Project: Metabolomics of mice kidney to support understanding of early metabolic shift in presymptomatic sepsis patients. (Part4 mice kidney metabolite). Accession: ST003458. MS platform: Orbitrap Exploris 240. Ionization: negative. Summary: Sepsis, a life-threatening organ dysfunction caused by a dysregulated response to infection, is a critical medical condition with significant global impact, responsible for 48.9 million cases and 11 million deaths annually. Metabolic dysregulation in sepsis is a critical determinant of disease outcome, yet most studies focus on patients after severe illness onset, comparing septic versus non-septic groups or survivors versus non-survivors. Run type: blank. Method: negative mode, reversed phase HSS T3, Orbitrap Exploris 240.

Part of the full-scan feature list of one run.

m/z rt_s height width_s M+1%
218.952 881 3.3e4 6 -
417.849 881 2.9e4 11 -
588.821 881 2.9e4 5 -
327.906 881 2.9e4 4 -
186.114 882 3.1e4 5 -
276.896 882 2.8e4 6 -
211.925 882 2.4e4 7 -
146.884 883 3.4e4 22 -
342.825 883 3.1e4 8 -
128.871 883 3.1e4 9 -
166.994 883 2.8e4 17 -
191.937 883 2.4e4 6 -
187.098 883 3.5e4 8 -
173.876 884 3.0e4 11 -
141.936 884 3.0e4 9 -
96.960 884 3.0e4 8 -
414.851 884 2.9e4 5 -
236.879 885 3.4e4 13 -
367.877 885 3.2e4 7 -
218.868 885 3.1e4 9 -
261.881 885 2.8e4 7 -
339.807 885 3.3e4 11 -
500.784 885 2.8e4 5 -
257.919 886 3.9e4 11 -
308.863 886 3.5e4 8 -
162.934 886 3.2e4 5 -
222.841 887 7.6e4 7 -
147.935 887 2.8e4 4 -
172.830 887 2.8e4 7 -
230.869 887 2.4e4 9 -
673.742 887 4.8e4 5 -
209.919 887 3.8e4 6 -
544.818 887 3.7e4 11 -
327.906 887 3.2e4 5 -
256.867 887 2.9e4 18 -
672.780 888 4.3e4 14 -
309.857 888 3.5e4 9 -
186.853 888 3.5e4 19 -
325.907 888 3.3e4 6 -
319.890 888 3.2e4 13 -
178.961 888 3.1e4 9 -
344.864 888 2.8e4 10 -
288.936 890 4.6e4 28 -
519.778 890 3.1e4 5 -
176.949 890 3.0e4 7 -
463.890 890 3.0e4 11 -
744.785 890 3.0e4 7 -
157.863 891 4.4e4 9 -
215.934 891 4.1e4 7 -
202.929 891 3.3e4 5 -
583.810 891 3.2e4 5 -
116.921 891 3.0e4 8 -
186.934 891 2.6e4 5 -
190.888 891 3.7e4 5 -
294.880 891 2.9e4 6 -
450.843 891 2.6e4 5 -
151.884 892 3.8e4 12 -
414.851 892 3.4e4 6 -
101.981 892 3.2e4 9 -
526.810 892 2.9e4 7 -
261.881 892 2.7e4 7 -
657.749 893 3.9e4 12 -
84.991 894 3.1e4 9 -
236.920 894 2.6e4 11 -
690.750 895 3.1e4 5 -
134.875 895 3.1e4 9 -
407.878 895 2.8e4 3 -
218.869 895 2.4e4 7 -
754.076 895 3.9e4 5 -
355.158 895 3.6e4 11 -
396.876 895 2.9e4 8 -
